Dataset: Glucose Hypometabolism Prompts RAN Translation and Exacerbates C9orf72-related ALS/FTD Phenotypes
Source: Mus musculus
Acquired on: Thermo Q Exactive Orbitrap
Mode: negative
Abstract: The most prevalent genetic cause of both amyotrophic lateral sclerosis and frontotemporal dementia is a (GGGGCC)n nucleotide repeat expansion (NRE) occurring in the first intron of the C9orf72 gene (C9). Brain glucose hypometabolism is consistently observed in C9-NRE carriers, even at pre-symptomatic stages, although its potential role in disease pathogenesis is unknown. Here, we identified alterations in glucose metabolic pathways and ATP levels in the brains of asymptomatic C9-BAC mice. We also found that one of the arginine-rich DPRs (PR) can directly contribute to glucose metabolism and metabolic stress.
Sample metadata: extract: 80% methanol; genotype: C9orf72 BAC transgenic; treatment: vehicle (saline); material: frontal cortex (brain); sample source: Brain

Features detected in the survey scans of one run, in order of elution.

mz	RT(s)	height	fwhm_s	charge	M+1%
334.027	464	2.4e4	5	-	-
276.931	464	2.3e4	37	-	-
170.997	465	1.4e5	48	-	-
208.934	465	1.2e5	22	-	-
209.030	465	9.2e4	25	-	-
170.833	465	5.2e4	8	-	-
210.931	465	4.7e4	19	-	-
168.836	465	3.3e4	5	-	-
141.023	465	3.0e4	19	-	-
141.012	465	2.8e4	17	-	-
220.996	465	2.7e4	45	-	-
172.830	465	2.7e4	9	-	-
286.912	465	2.6e4	14	-	-
143.021	466	4.2e4	161	-	-
127.897	466	2.9e4	55	-	-
102.028	466	2.5e4	147	-	-
125.900	468	6.7e4	5	-	-
174.955	468	5.4e4	18	-	-
116.972	468	4.9e4	44	-	-
157.006	468	3.8e4	23	-	-
221.025	468	3.2e4	104	-	-
336.898	468	3.2e4	17	-	-
340.924	468	2.8e4	39	-	-
165.040	468	2.7e4	41	-	-
283.028	469	5.5e4	45	-	-
202.026	469	4.8e4	81	-	-
181.009	469	3.9e4	56	-	-
143.046	469	3.4e4	11	-	-
258.921	469	2.7e4	23	-	-
385.025	469	2.4e4	5	-	-
89.046	470	3.6e5	6	-	-
122.025	470	1.5e5	17	-	-
217.083	470	1.4e5	10	-	-
223.020	470	1.3e5	44	-	-
215.129	470	9.5e4	11	-	-
146.082	470	9.3e4	9	-	-
156.998	470	8.0e4	90	-	-
381.009	470	7.5e4	24	-	-
171.139	470	7.5e4	28	-	-
127.004	470	7.2e4	146	-	-
271.975	470	5.6e4	6	-	-
463.012	470	4.1e4	8	-	-
367.014	470	3.2e4	8	-	-
213.004	470	3.2e4	5	-	-
299.006	472	1.4e5	43	-	-
216.013	472	1.2e5	23	-	-
215.994	472	6.9e4	22	-	-
246.981	472	6.8e4	30	-	-
387.026	472	4.8e4	8	-	-
272.972	472	4.4e4	5	-	-
151.026	472	3.4e4	12	-	-
187.051	473	3.5e5	12	-	-
274.112	473	1.1e5	10	-	-
233.078	473	1.0e5	8	-	-
290.983	473	9.3e4	6	-	-
187.055	473	8.6e4	6	-	-
177.957	473	8.3e4	9	-	-
186.113	473	6.8e4	10	-	-
283.068	473	5.4e4	13	-	-
269.979	474	1.8e5	21	-	-
289.986	474	1.8e5	19	-	-
114.024	474	1.7e5	17	-	-
128.072	474	1.0e5	14	-	-
187.025	474	6.9e4	5	-	-
261.046	474	6.4e4	9	-	-
172.018	474	2.5e4	10	-	-
287.990	475	3.3e5	20	-	-
217.011	475	7.2e4	7	-	-
293.033	477	1.8e5	9	-	-
192.998	477	1.7e5	15	-	-
277.024	477	1.7e5	10	-	-
300.112	477	1.4e5	5	-	-
925.708	477	1.3e5	14	-	-
310.114	477	1.2e5	10	-	-
211.009	477	1.2e5	14	-	-
298.989	477	1.1e5	12	-	-
71.014	478	3.3e5	13	-	-
185.012	478	2.0e5	10	-	-
126.998	478	1.7e5	13	-	-
262.989	478	1.4e5	20	-	-
264.044	478	3.1e4	20	-	-
112.999	479	2.6e5	400	-	-
187.030	479	2.1e5	17	-	-
187.001	479	1.4e5	11	-	-
133.031	479	1.1e5	16	-	-
135.027	479	8.4e4	10	-	-
281.051	480	3.5e5	25	-	-
187.111	480	2.2e5	14	-	-
207.051	480	2.1e5	24	-	-
231.036	480	1.2e5	15	-	-
305.023	480	8.1e4	47	-	-
89.140	481	3.4e5	12	-	-
366.963	481	8.8e4	9	-	-
154.087	481	7.4e4	6	-	-
94.990	481	7.2e4	14	-	-
175.042	481	4.5e4	12	-	-
89.014	483	2.0e5	20	-	-
89.115	483	1.5e5	13	-	-
263.041	484	3.6e5	23	-	-
89.031	484	3.0e5	15	-	-
198.075	484	1.2e5	6	-	-
203.023	484	8.1e4	5	-	-
173.957	485	8.7e4	18	-	-
154.947	485	6.5e4	21	-	-
138.030	485	2.7e4	11	-	-
217.035	486	1.7e5	8	-	-
208.934	486	1.3e5	11	-	-
170.997	486	1.3e5	16	-	-
365.036	486	1.1e5	6	-	-
256.059	486	8.5e4	10	-	-
125.900	486	8.3e4	6	-	-
282.055	486	6.0e4	6	-	-
232.925	486	5.9e4	12	-	-
210.931	486	5.8e4	11	-	-
182.058	486	5.8e4	6	-	-
199.170	486	4.3e4	7	-	-
256.095	487	8.8e4	10	-	-
283.079	487	8.7e4	13	-	-
446.090	487	6.6e4	7	-	-
152.035	487	4.9e4	8	-	-
256.020	487	4.4e4	18	-	-
242.966	487	2.4e4	16	-	-
89.032	489	1.3e5	10	-	-
196.059	489	1.2e5	8	-	-
372.116	489	7.7e4	18	-	-
210.983	490	1.6e5	16	-	-
364.087	490	1.5e5	13	1	13
383.046	490	1.0e5	16	-	-
228.009	490	6.9e4	17	-	-
115.076	490	5.3e4	29	-	-
174.955	490	5.3e4	12	-	-
235.039	490	5.2e4	7	-	-
166.054	490	5.2e4	83	-	-
229.997	490	5.1e4	14	-	-
137.986	490	5.1e4	13	-	-
127.051	490	4.6e4	6	-	-
113.036	490	4.4e4	14	-	-
364.052	490	3.8e4	16	-	-
90.050	490	3.4e4	6	-	-
234.033	491	1.0e5	24	-	-
83.014	491	4.5e4	11	-	-
308.062	491	4.0e4	8	-	-
165.040	491	3.8e4	14	-	-
220.996	491	3.2e4	18	-	-
232.979	492	2.2e5	18	-	-
347.025	492	9.8e4	16	-	-
196.073	492	7.9e4	10	-	-
252.145	492	5.3e4	12	-	-
202.026	492	4.9e4	23	-	-
150.056	492	3.8e4	16	-	-
233.978	492	3.1e4	12	-	-
196.011	492	3.0e4	5	-	-
178.051	492	2.7e4	17	-	-
220.082	493	5.5e4	13	-	-
159.030	493	5.4e4	21	-	-
155.035	493	3.1e4	17	-	-
209.989	493	3.0e4	13	-	-
241.093	493	2.9e4	8	-	-
246.981	493	2.8e4	12	-	-
527.208	493	2.7e4	5	-	-
211.082	495	1.9e5	11	-	-
249.079	495	6.1e4	12	-	-
143.021	495	5.2e4	25	-	-
116.972	495	4.8e4	17	-	-
409.110	495	3.9e4	7	-	-
192.958	495	2.4e4	7	-	-
156.963	496	1.6e5	12	-	-
151.019	496	1.5e5	7	-	-
686.141	496	9.2e4	13	1	40
187.038	496	6.9e4	8	-	-
267.073	496	5.7e4	8	-	-
177.034	496	5.1e4	33	-	-
324.991	496	3.0e4	5	-	-
287.008	496	2.9e4	8	-	-
369.116	496	2.8e4	7	-	-
284.268	496	2.8e4	14	-	-
191.039	496	2.6e4	12	-	-
158.126	496	2.5e4	10	-	-
180.030	496	2.5e4	13	-	-
163.015	496	2.4e4	49	-	-
203.023	497	5.6e4	16	-	-
112.015	497	3.6e4	13	-	-
223.082	497	3.4e4	5	-	-
155.071	497	3.3e4	90	-	-
251.041	497	3.0e4	7	-	-
113.989	497	3.0e4	48	-	-
161.009	498	5.8e4	16	-	-
147.066	498	5.7e4	16	-	-
198.090	498	2.8e4	7	-	-
133.051	498	2.8e4	14	-	-
126.056	498	2.5e4	10	-	-
111.045	498	2.2e4	13	-	-
325.042	500	2.0e5	13	-	-
280.103	500	1.4e5	10	-	-
344.029	500	1.3e5	12	-	-
108.020	500	1.2e5	12	-	-
322.114	500	1.1e5	11	-	-
171.103	500	5.9e4	94	-	-
204.088	500	5.7e4	12	-	-
311.062	500	4.2e4	11	-	-
128.026	500	4.2e4	8	-	-
153.001	500	3.6e4	6	-	-
149.945	500	3.3e4	16	-	-
271.068	500	3.3e4	7	-	-
134.025	500	3.1e4	99	-	-
309.015	500	2.5e4	6	-	-
140.972	500	2.4e4	19	-	-
122.025	501	1.7e5	50	-	-
357.089	501	6.6e4	18	-	-
291.156	501	5.2e4	5	-	-
281.065	501	3.6e4	10	-	-
326.018	501	3.3e4	10	-	-
315.032	501	3.1e4	13	-	-
391.020	501	3.1e4	34	-	-
406.159	501	2.6e4	8	-	-
168.066	501	2.4e4	11	-	-
361.063	501	2.4e4	11	-	-
210.038	502	3.3e5	13	1	10
319.078	502	2.7e5	11	1	21
156.991	502	2.6e5	27	1	6
123.902	502	2.2e5	151	-	-
279.060	502	1.3e5	11	-	-
151.021	502	1.2e5	6	-	-
345.141	502	6.4e4	12	-	-
240.969	502	5.0e4	35	-	-
374.044	502	2.9e4	5	-	-
163.061	502	2.7e4	21	-	-
384.052	502	2.5e4	10	-	-
218.067	502	2.3e4	5	-	-
89.003	503	3.3e5	8	-	-
257.078	503	7.6e4	8	-	-
286.024	503	4.8e4	13	-	-
224.023	503	4.8e4	11	-	-
157.006	503	3.5e4	30	-	-
138.056	503	3.1e4	13	-	-
91.031	503	2.7e4	6	-	-
278.124	503	2.5e4	16	-	-
135.020	503	2.3e4	52	-	-
199.097	503	2.3e4	33	-	-
155.009	504	2.2e5	4	-	-
125.900	504	8.3e4	27	-	-
151.076	504	7.2e4	18	-	-
176.056	504	5.5e4	13	-	-
292.041	504	5.4e4	12	-	-
303.997	504	4.5e4	12	-	-
303.000	504	4.5e4	12	-	-
379.978	504	4.0e4	13	-	-
119.030	504	3.8e4	11	-	-
158.126	504	2.8e4	18	-	-
119.070	504	2.3e4	11	-	-
244.965	504	2.2e4	17	-	-
189.004	506	1.4e5	28	-	-
128.039	506	1.3e5	12	-	-
321.052	506	6.2e4	6	-	-
121.039	506	6.0e4	27	-	-
343.053	506	5.5e4	19	-	-
150.017	506	5.4e4	12	-	-
325.967	506	3.5e4	10	-	-
139.051	506	3.3e4	24	-	-
122.033	507	3.7e4	101	-	-
182.013	507	2.6e4	6	-	-
91.031	507	2.6e4	7	-	-
256.236	507	2.5e4	8	-	-
89.036	507	2.3e4	26	-	-
257.176	507	2.3e4	34	-	-
307.043	508	1.8e5	7	1	14
347.036	508	1.3e5	8	-	-
289.140	508	3.4e4	10	-	-
313.931	509	9.6e4	6	-	-
131.010	509	7.1e4	10	-	-
89.033	509	6.1e4	6	-	-
218.140	509	4.9e4	10	-	-
236.953	509	4.8e4	7	-	-
271.105	509	3.0e4	15	-	-
112.023	509	3.0e4	16	-	-
205.071	509	2.2e4	17	-	-
213.013	510	7.8e4	10	-	-
132.982	510	5.0e4	40	-	-
237.950	510	3.5e4	5	-	-
254.001	510	3.4e4	7	-	-
183.027	510	3.3e4	7	-	-
141.011	510	2.6e4	8	-	-
140.047	510	2.5e4	27	-	-
139.040	510	2.5e4	28	-	-
323.037	510	2.2e4	5	-	-
302.122	512	7.2e4	10	-	-
250.129	512	4.0e4	11	-	-
196.074	512	3.8e4	6	-	-
349.125	513	3.0e5	6	1	13
256.059	513	4.7e4	15	-	-
223.093	513	4.3e4	7	-	-
338.109	513	4.0e4	6	-	-
187.109	513	2.8e4	16	-	-
204.124	513	2.8e4	10	-	-
163.004	513	2.6e4	66	-	-
206.103	514	3.2e5	10	1	8
263.097	514	2.8e5	6	-	-
175.025	514	1.9e5	6	-	-
308.099	514	1.5e5	7	-	-
294.131	514	1.5e5	5	-	-
347.025	514	1.4e5	7	-	-
220.083	514	1.4e5	7	-	-
280.104	514	1.2e5	7	-	-
216.013	514	1.1e5	6	-	-
169.098	514	9.3e4	9	-	-
174.012	514	9.2e4	39	-	-
146.025	514	8.2e4	99	-	-
209.067	514	7.2e4	12	-	-
291.156	514	7.2e4	5	-	-
215.994	514	6.3e4	5	-	-
191.039	514	4.2e4	6	-	-
160.061	514	4.0e4	12	-	-
189.088	514	3.9e4	26	-	-
195.044	514	3.4e4	16	-	-
310.114	514	3.1e4	5	-	-
169.062	514	3.0e4	22	-	-
245.151	514	3.0e4	5	-	-
219.098	514	3.0e4	6	-	-
250.057	514	2.8e4	14	-	-
99.020	514	2.6e4	16	-	-
228.084	515	2.3e5	6	-	-
225.109	515	1.4e5	6	-	-
143.991	515	1.4e5	14	-	-
198.090	515	7.0e4	6	-	-
252.145	515	6.6e4	6	-	-
364.052	515	4.5e4	7	-	-
269.088	515	3.4e4	6	-	-
266.088	515	3.0e4	6	-	-
180.034	515	2.7e4	5	-	-
180.060	515	2.2e4	9	-	-
194.103	517	3.3e5	9	1	7
238.130	517	2.7e4	6	-	-
272.062	518	7.3e4	14	-	-
343.187	518	6.5e4	12	-	-
272.026	518	3.4e4	15	-	-
123.989	519	4.4e4	16	-	-
346.162	519	3.8e4	9	-	-
129.976	519	3.1e4	10	-	-
219.977	519	2.6e4	11	-	-
163.025	520	2.7e5	22	-	-
256.086	520	8.2e4	17	-	-
255.012	520	3.0e4	14	-	-
299.073	520	2.6e4	9	-	-
265.044	521	5.4e4	9	-	-
282.010	521	3.4e4	17	-	-
329.172	521	3.2e4	10	-	-
195.051	521	2.2e4	19	-	-
188.972	523	9.1e4	15	-	-
82.972	523	3.6e4	19	-	-
354.083	523	3.5e4	15	-	-
209.004	523	3.2e4	21	-	-
231.023	523	3.1e4	7	-	-
187.010	524	1.4e5	20	1	18
80.975	524	7.5e4	19	-	-
225.062	524	6.8e4	20	-	-
236.953	524	6.4e4	12	-	-
237.950	524	4.5e4	14	-	-
284.991	524	4.2e4	17	-	-
160.977	524	3.9e4	16	-	-
300.020	524	3.6e4	17	-	-
172.994	524	2.8e4	12	-	-
84.991	524	2.6e4	16	-	-
263.999	524	2.3e4	15	-	-
271.042	524	2.2e4	9	-	-
219.014	525	2.5e5	21	-	-
313.931	525	1.4e5	15	-	-
262.069	525	1.2e5	14	1	14
118.918	525	7.5e4	15	-	-
142.975	525	6.2e4	26	-	-
248.054	525	6.1e4	10	-	-
354.032	525	5.1e4	11	-	-
383.122	525	4.8e4	9	-	-
193.035	525	4.7e4	30	-	-
360.130	525	4.0e4	10	-	-
199.072	525	3.9e4	10	-	-
106.023	525	3.9e4	20	-	-
237.025	525	3.2e4	19	-	-
141.986	525	2.4e4	20	-	-
314.930	525	2.2e4	8	-	-
215.033	526	1.4e5	13	-	-
201.113	526	6.7e4	14	-	-
203.067	526	4.4e4	25	-	-
326.109	526	3.8e4	14	-	-
159.077	528	2.2e5	13	1	7
338.073	528	2.2e5	11	1	15
192.034	528	1.0e5	13	-	-
218.963	528	8.0e4	15	-	-
217.030	528	3.8e4	15	-	-
344.073	528	3.3e4	12	-	-
372.093	528	3.0e4	15	-	-
241.080	528	2.7e4	10	-	-
144.030	529	2.6e5	14	1	6
126.020	529	1.8e5	16	-	-
336.057	529	8.7e4	11	-	-
139.999	529	2.8e4	26	-	-
236.041	529	2.3e4	12	-	-
320.011	530	5.7e4	13	-	-
242.044	530	3.1e4	13	-	-
317.995	530	2.6e4	10	-	-
201.004	530	2.5e4	16	-	-
